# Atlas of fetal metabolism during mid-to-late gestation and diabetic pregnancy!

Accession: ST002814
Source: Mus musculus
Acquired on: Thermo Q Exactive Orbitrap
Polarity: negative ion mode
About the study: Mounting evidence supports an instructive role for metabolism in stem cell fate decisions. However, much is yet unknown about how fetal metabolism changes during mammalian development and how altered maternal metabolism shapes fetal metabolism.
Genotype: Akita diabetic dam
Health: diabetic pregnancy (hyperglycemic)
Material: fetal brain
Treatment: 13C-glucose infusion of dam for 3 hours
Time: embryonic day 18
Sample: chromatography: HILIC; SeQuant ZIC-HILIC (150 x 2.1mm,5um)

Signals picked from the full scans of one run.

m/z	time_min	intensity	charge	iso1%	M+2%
138.921	18.72	4.2e4	-	-	-
184.933	18.72	3.7e4	-	-	-
384.813	18.72	3.7e4	-	-	-
520.724	18.72	3.5e4	-	-	-
127.013	18.72	1.6e4	-	-	-
480.734	18.77	1.8e5	-	-	-
398.789	18.77	1.6e5	-	-	-
116.953	18.77	1.3e5	-	-	-
442.779	18.77	1.0e5	-	-	-
116.970	18.77	9.0e4	-	-	-
344.821	18.77	8.6e4	-	-	-
106.039	18.77	8.5e4	-	-	-
158.948	18.77	5.1e4	-	-	-
602.672	18.77	4.9e4	-	-	-
400.787	18.77	4.4e4	-	-	-
306.865	18.77	3.0e4	-	-	-
444.776	18.77	2.9e4	-	-	-
72.973	18.77	2.8e4	-	-	-
220.850	18.77	2.5e4	-	-	-
406.821	18.77	2.5e4	-	-	-
561.710	18.77	2.4e4	-	-	-
182.903	18.77	1.9e4	-	-	-
644.687	18.77	1.6e4	-	-	-
116.944	18.83	2.2e5	-	-	-
580.690	18.83	7.7e4	-	-	-
404.823	18.83	7.6e4	-	-	-
482.732	18.83	5.6e4	-	-	-
618.645	18.83	4.9e4	-	-	-
542.734	18.83	4.1e4	-	-	-
504.778	18.83	4.1e4	-	-	-
198.874	18.83	4.0e4	-	-	-
360.833	18.83	3.1e4	-	-	-
702.625	18.83	2.9e4	-	-	-
682.643	18.83	2.6e4	-	-	-
720.597	18.83	2.1e4	-	-	-
740.581	18.83	2.1e4	-	-	-
163.935	18.83	2.0e4	-	-	-
276.893	18.83	1.9e4	-	-	-
569.697	18.83	1.7e4	-	-	-
139.955	18.83	1.6e4	-	-	-
237.132	18.83	1.6e4	-	-	-
128.070	18.83	1.4e4	-	-	-
97.982	18.88	1.4e5	-	-	-
116.961	18.88	8.9e4	-	-	-
72.974	18.88	8.6e4	-	-	-
160.970	18.88	8.6e4	-	-	-
161.955	18.88	8.2e4	-	-	-
116.942	18.88	8.0e4	-	-	-
116.967	18.88	7.9e4	-	-	-
285.852	18.88	7.4e4	-	-	-
116.963	18.88	6.8e4	-	-	-
198.934	18.88	6.6e4	-	-	-
130.973	18.88	4.9e4	-	-	-
100.963	18.88	4.8e4	-	-	-
198.912	18.88	4.6e4	-	-	-
72.970	18.88	4.4e4	-	-	-
160.953	18.88	4.3e4	-	-	-
116.939	18.88	4.2e4	-	-	-
642.689	18.88	3.9e4	-	-	-
97.963	18.88	3.5e4	-	-	-
376.807	18.88	3.5e4	-	-	-
179.909	18.88	3.4e4	-	-	-
236.822	18.88	3.1e4	-	-	-
536.699	18.88	3.0e4	-	-	-
718.600	18.88	3.0e4	-	-	-
138.934	18.88	3.0e4	-	-	-
141.953	18.88	2.9e4	-	-	-
269.878	18.88	2.9e4	-	-	-
74.972	18.88	2.9e4	-	-	-
118.970	18.88	2.7e4	-	-	-
115.015	18.88	2.7e4	-	-	-
620.643	18.88	2.6e4	-	-	-
638.653	18.88	2.4e4	-	-	-
720.662	18.88	2.4e4	-	-	-
240.894	18.88	2.2e4	-	-	-
570.697	18.88	1.8e4	-	-	-
154.926	18.88	1.7e4	-	-	-
385.807	18.88	1.6e4	-	-	-
177.929	18.94	2.1e5	-	-	-
474.726	18.94	2.0e5	-	-	-
458.752	18.94	2.0e5	-	-	-
115.974	18.94	1.7e5	-	-	-
414.763	18.94	1.6e5	-	-	-
238.896	18.94	1.5e5	-	-	-
141.971	18.94	1.5e5	-	-	-
256.868	18.94	1.4e5	-	-	-
520.752	18.94	1.3e5	-	-	-
240.855	18.94	1.1e5	-	-	-
512.681	18.94	9.9e4	-	-	-
498.706	18.94	9.0e4	-	-	-
232.903	18.94	8.7e4	-	-	-
400.812	18.94	8.7e4	-	-	-
596.663	18.94	8.5e4	-	-	-
558.708	18.94	8.4e4	-	-	-
194.947	18.94	8.2e4	-	-	-
382.841	18.94	8.1e4	-	-	-
174.922	18.94	7.9e4	-	-	-
460.750	18.94	7.1e4	-	-	-
574.681	18.94	7.0e4	1	20	54
98.947	18.94	7.0e4	-	-	-
